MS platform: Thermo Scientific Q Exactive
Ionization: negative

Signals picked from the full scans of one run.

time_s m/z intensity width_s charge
921 83.049 5.9e4 5 -
921 118.993 4.0e4 10 -
921 245.103 3.9e4 145 -
921 77.015 3.6e4 5 -
921 303.145 3.5e4 10 -
921 102.056 1.4e5 22 -
922 156.998 1.0e5 4 -
923 140.963 1.5e5 4 -
923 97.000 6.3e4 8 -
924 205.072 5.0e4 22 -
924 231.087 4.7e4 54 -
925 134.866 7.5e4 10 -
925 224.803 6.8e4 9 -
925 136.863 4.8e4 11 -
925 226.801 3.5e4 9 -
925 213.015 5.8e4 303 -
925 105.955 5.7e4 25 -
925 202.026 5.2e4 22 -
925 203.056 3.5e4 18 -
926 173.045 9.2e4 66 -
926 130.051 3.9e5 2 -
926 92.975 3.6e5 3 -
926 92.034 2.8e5 2 -
926 82.030 2.8e5 3 -
926 144.067 2.5e5 2 -
926 126.056 2.4e5 3 -
926 132.868 2.0e5 12 -
926 159.066 2.0e5 9 -
926 116.973 2.0e5 2 -
926 145.051 1.9e5 24 -
926 127.001 1.8e5 11 -
926 137.025 1.7e5 9 -
926 127.040 1.5e5 3 -
926 131.035 1.2e5 14 -
926 94.972 1.2e5 3 -
926 157.051 1.2e5 9 -
926 72.993 1.1e5 3 -
926 134.865 1.1e5 11 -
926 86.025 9.9e4 3 -
926 127.015 9.9e4 2 -
926 139.020 9.3e4 3 -
926 99.009 8.7e4 3 -
926 102.020 7.5e4 3 -
926 153.017 7.4e4 2 -
926 143.991 7.4e4 95 -
926 141.030 6.5e4 3 -
926 98.967 4.4e4 4 -
926 201.113 4.1e4 12 -
926 197.082 3.6e4 4 -
926 160.061 3.5e4 3 -
927 128.035 3.3e5 3 -
927 109.041 3.3e5 5 1
927 131.071 3.1e5 3 -
927 94.030 3.0e5 3 -
927 130.061 2.9e5 4 -
927 112.041 2.9e5 3 -
927 95.025 2.9e5 3 -
927 124.052 2.9e5 3 -
927 140.964 2.8e5 6 -
927 158.082 2.7e5 2 -
927 123.057 2.5e5 4 -
927 105.017 2.4e5 3 -
927 155.071 2.4e5 3 -
927 185.082 2.2e5 10 1
927 171.066 2.1e5 3 -
927 124.040 2.0e5 3 -
927 118.051 2.0e5 2 -
927 269.212 1.9e5 3 -
927 113.061 1.8e5 3 -
927 136.040 1.8e5 3 -
927 82.041 1.8e5 14 -
927 145.087 1.7e5 3 -
927 150.056 1.6e5 3 -
927 293.176 1.6e5 3 -
927 99.045 1.6e5 3 -
927 145.098 1.5e5 3 -
927 108.046 1.5e5 3 -
927 135.045 1.5e5 6 -
927 172.098 1.5e5 3 -
927 164.072 1.5e5 4 -
927 137.036 1.5e5 3 -
927 122.025 1.4e5 3 -
927 113.025 1.4e5 3 -
927 106.041 1.4e5 3 -
927 144.045 1.4e5 3 -
927 125.036 1.3e5 4 -
927 220.073 1.3e5 2 -
927 297.243 1.3e5 3 -
927 173.082 1.2e5 4 -
927 224.166 1.2e5 3 -
927 118.030 1.2e5 3 -
927 120.988 1.2e5 3 -
927 159.103 1.2e5 3 -
927 165.078 1.1e5 3 -
927 280.094 1.1e5 2 -
927 118.041 1.1e5 5 -
927 110.036 1.1e5 3 -
927 187.098 1.1e5 11 -
927 271.228 1.1e5 3 -
927 151.051 1.1e5 4 -
927 100.004 1.0e5 3 -
927 110.025 1.0e5 3 -
927 165.067 1.0e5 3 -
927 165.038 9.9e4 3 -
927 128.072 9.7e4 3 -
927 132.057 9.4e4 2 -
927 104.021 9.4e4 3 -
927 185.118 9.0e4 22 -
927 99.047 8.9e4 4 -
927 148.028 8.8e4 2 -
927 137.072 8.6e4 3 -
927 346.260 8.5e4 3 -
927 142.051 8.0e4 3 -
927 215.051 7.8e4 3 -
927 150.067 7.6e4 3 -
927 92.025 7.4e4 3 -
927 121.074 7.4e4 4 -
927 167.071 7.3e4 3 -
927 137.061 7.2e4 3 -
927 96.939 7.0e4 8 -
927 146.025 7.0e4 9 -
927 139.051 6.8e4 4 -
927 127.997 6.8e4 9 -
927 138.067 6.7e4 3 -
927 112.999 6.6e4 3 -
927 199.134 6.6e4 3 -
927 153.067 6.4e4 3 -
927 131.083 6.3e4 3 -
927 109.030 6.3e4 3 -
927 152.083 6.2e4 2 -
927 123.035 6.1e4 3 -
927 128.045 6.0e4 6 -
927 122.061 6.0e4 12 -
927 107.036 5.8e4 4 -
927 169.051 5.7e4 3 -
927 127.077 5.7e4 9 -
927 233.103 5.7e4 22 -
927 166.087 5.6e4 3 -
927 186.113 5.5e4 3 -
927 219.087 5.5e4 20 -
927 125.055 5.3e4 2 -
927 167.083 5.3e4 2 -
927 148.063 5.0e4 2 -
927 140.036 4.9e4 4 -
927 152.047 4.9e4 3 -
927 164.035 4.8e4 18 -
927 154.087 4.8e4 4 -
927 99.020 4.7e4 5 -
927 155.083 4.6e4 4 -
927 138.056 4.6e4 3 -
927 112.051 4.5e4 4 -
927 152.072 4.5e4 3 -
927 125.061 4.4e4 12 -
927 140.072 4.3e4 4 -
927 158.072 4.2e4 4 -
927 156.067 4.2e4 3 -
927 148.044 4.2e4 6 -
927 155.046 4.1e4 3 -
927 154.051 4.1e4 4 -
927 125.072 4.0e4 3 -
927 144.992 3.8e4 3 -
927 104.035 3.6e4 3 -
927 169.062 3.6e4 6 -
927 153.056 3.5e4 9 -
927 147.066 3.5e4 11 -
927 227.129 3.5e4 3 -
927 113.036 3.5e4 20 -
927 84.022 3.5e4 4 -
928 201.025 3.9e5 35 -
928 203.023 5.7e4 24 -
929 141.071 1.9e5 11 -
929 174.992 1.9e5 11 -
929 140.964 1.4e5 4 -
929 218.006 7.0e4 25 -
929 132.982 3.7e4 25 -
931 140.963 1.6e5 8 -
931 213.150 9.0e4 5 -
931 133.051 8.5e4 41 -
931 243.124 6.8e4 6 -
931 148.906 5.3e4 32 -
931 255.197 4.6e4 4 -
931 257.139 4.1e4 7 -
931 305.161 3.8e4 7 -
931 139.076 3.6e4 19 -
932 144.067 1.2e5 5 -
932 158.082 1.2e5 5 -
932 224.165 1.0e5 4 -
932 271.228 8.6e4 5 -
932 97.066 8.4e4 16 -
932 173.118 7.3e4 6 -
932 215.051 7.3e4 7 -
932 125.055 4.8e4 7 -
932 187.134 4.2e4 5 -
932 241.108 3.9e4 5 -
932 186.113 3.8e4 4 -
933 96.976 1.4e5 13 -
933 298.931 8.9e4 13 -
933 299.202 5.9e4 17 -
933 115.004 5.8e4 23 -
933 215.838 1.8e5 10 -
933 97.041 1.5e5 9 -
933 141.070 1.4e5 6 -
933 346.260 1.3e5 4 -
933 163.025 9.7e4 12 -
933 135.045 9.4e4 5 -
933 179.056 7.7e4 11 -
933 177.040 7.1e4 26 -
933 417.322 7.1e4 7 -
933 303.233 7.0e4 12 -
933 217.836 6.6e4 10 -
933 434.864 6.2e4 7 -
933 196.073 6.1e4 5 -
933 114.934 5.4e4 7 -
933 152.083 5.0e4 3 -
933 279.233 4.9e4 17 -
933 115.051 4.8e4 2 -
933 456.846 4.8e4 9 -
933 181.062 4.4e4 15 -
933 197.093 4.3e4 10 -
933 189.040 4.3e4 23 -
933 303.145 4.2e4 5 -
933 205.035 4.2e4 9 -
933 254.115 3.8e4 5 -
933 238.910 3.7e4 18 -
933 253.217 3.6e4 17 -
933 359.171 3.5e4 4 -
934 116.035 3.0e5 5 -
934 130.051 1.9e5 5 -
934 293.176 1.7e5 5 -
934 96.939 1.7e5 2 -
934 121.074 1.5e5 4 -
934 105.017 1.4e5 2 -
934 92.034 1.3e5 5 -
934 118.051 1.2e5 5 -
934 77.015 1.1e5 4 -
934 120.989 1.0e5 4 -
934 123.036 1.0e5 4 -
934 138.980 9.7e4 5 -
934 98.972 9.5e4 5 -
934 92.012 9.2e4 5 -
934 156.997 7.8e4 7 -
934 352.213 7.3e4 4 -
934 140.977 7.0e4 7 -
934 105.019 6.8e4 4 -
934 172.098 6.7e4 7 -
934 127.015 6.2e4 5 -
934 221.155 4.4e4 7 -
934 102.020 4.3e4 5 -
934 141.067 4.3e4 6 -
934 104.043 3.9e4 5 -
934 168.078 3.8e4 6 -
934 201.150 3.7e4 6 -
934 235.181 3.7e4 5 -
934 202.072 3.5e4 5 -
934 158.939 1.9e5 24 -
934 99.926 1.6e5 7 -
934 254.959 5.1e4 10 -
935 134.895 2.0e5 6 -
935 314.905 1.6e5 10 -
935 117.929 1.1e5 7 -
935 336.887 1.1e5 11 -
935 221.067 8.2e4 8 -
935 412.882 8.2e4 7 -
935 173.009 6.5e4 13 -
935 136.892 6.5e4 5 -
935 127.051 5.3e4 16 -
935 274.872 5.1e4 5 -
935 166.062 3.5e4 15 -
936 216.928 3.6e5 13 -
936 292.923 1.6e5 6 -
936 198.918 6.9e4 14 -
936 197.895 6.6e4 6 -
936 242.080 6.1e4 7 -
936 159.965 1.8e5 19 -
936 234.914 4.1e4 14 -
936 168.043 3.6e4 7 -
937 254.913 2.2e5 9 -
937 301.217 5.7e4 24 -
937 236.903 4.9e4 9 -
937 154.940 4.5e4 15 -
937 80.963 4.5e4 12 -
937 191.105 5.1e4 5 -
938 97.000 2.4e5 5 -
938 141.071 1.2e5 4 -
938 252.924 6.5e4 31 -
938 158.925 4.0e4 9 -
939 135.045 7.4e4 2 -
939 78.982 5.1e4 7 -
942 190.935 5.3e4 7 -
942 78.936 4.9e4 7 -
944 280.910 3.5e4 53 -
944 156.998 1.8e5 10 -
945 116.035 1.1e5 2 -
945 92.034 8.6e4 2 -
945 120.988 7.9e4 2 -
945 118.051 7.1e4 2 -
945 121.073 6.8e4 2 -
945 77.015 5.6e4 3 -
945 123.035 5.3e4 3 -
947 96.960 2.6e5 6 -
947 95.010 4.1e4 19 -
948 140.964 1.1e5 11 -
949 96.939 1.2e5 9 -
949 94.951 3.9e4 14 -
949 190.936 3.7e4 7 -
950 156.998 2.0e5 6 -
951 98.025 3.6e5 3 -
951 135.051 1.9e5 3 1
951 121.073 1.4e5 3 -
951 116.035 1.3e5 3 -
951 92.034 1.3e5 3 -
951 135.045 1.2e5 14 1
951 118.051 8.6e4 3 -
951 123.036 8.2e4 3 -
951 130.051 7.9e4 3 -
951 120.988 6.4e4 3 -
951 158.082 6.2e4 3 -
951 120.989 6.0e4 3 -
951 180.088 5.7e4 4 -
951 137.061 5.4e4 3 -
951 148.063 5.0e4 3 -
951 196.073 4.7e4 3 -
951 165.038 4.6e4 3 -
951 391.021 4.4e4 3 -
951 352.213 4.2e4 4 -
951 89.051 4.2e4 3 -
951 134.097 4.1e4 3 -
951 104.035 3.9e4 4 -
952 97.000 1.3e5 11 -
953 155.064 5.7e4 9 -
955 156.998 1.9e5 7 -
955 200.943 7.4e4 141 -
955 107.036 3.8e4 4 -
957 269.212 1.3e5 5 -
957 224.166 9.9e4 4 -
957 135.045 9.7e4 4 1
957 271.228 9.4e4 4 -
957 98.974 7.4e4 20 -
957 99.047 6.7e4 7 -
957 158.082 5.7e4 5 -
957 132.057 4.2e4 6 -
957 191.113 4.0e4 5 -
957 187.134 3.8e4 5 -
957 221.155 3.6e4 5 -
957 172.098 3.4e4 4 -
957 96.960 2.8e5 7 -
957 124.052 1.7e5 6 -
958 130.061 3.2e5 5 -
958 92.034 1.1e5 2 -
958 118.051 8.3e4 2 -
958 165.078 6.8e4 6 -
959 294.993 2.1e5 109 -
959 135.045 1.0e5 7 1
960 155.063 7.2e4 12 -
961 293.997 5.1e4 109 -
962 293.176 1.7e5 2 -
962 269.212 1.7e5 2 -
962 271.228 1.3e5 2 -
962 297.243 1.3e5 2 -
962 224.166 1.0e5 2 -
962 99.047 9.4e4 2 -
962 346.260 8.9e4 2 -
962 242.176 7.2e4 3 -
962 191.113 6.4e4 3 -
962 201.150 5.2e4 4 -
962 132.057 5.0e4 6 -
962 215.051 4.9e4 3 -
962 172.098 4.9e4 2 -
962 235.182 4.6e4 2 -
962 161.063 4.5e4 6 -
962 299.259 4.5e4 4 -
962 217.108 4.4e4 6 -
962 255.197 4.3e4 4 -
962 146.082 4.1e4 2 -
962 257.140 4.1e4 4 -
962 133.998 3.8e4 7 -
962 125.055 3.5e4 4 -
963 96.960 2.5e5 6 -
965 130.061 3.4e5 2 -
965 98.025 3.1e5 3 -
965 124.052 1.6e5 2 -
965 121.074 1.5e5 2 -
965 92.034 1.4e5 2 -
965 105.017 1.3e5 3 -
965 116.035 1.2e5 3 -
965 164.072 1.2e5 6 -
965 124.040 1.1e5 5 -
965 123.036 8.6e4 3 -
965 118.051 8.1e4 2 -
965 120.988 7.7e4 3 -
965 120.989 7.6e4 4 -
965 165.078 7.6e4 2 -
965 130.051 7.3e4 5 -
965 90.028 7.2e4 3 -
965 144.045 6.7e4 5 -
965 151.051 6.4e4 6 -
965 144.067 6.2e4 2 -
965 180.088 6.1e4 4 -
965 104.021 6.1e4 3 -
965 138.067 6.1e4 3 -
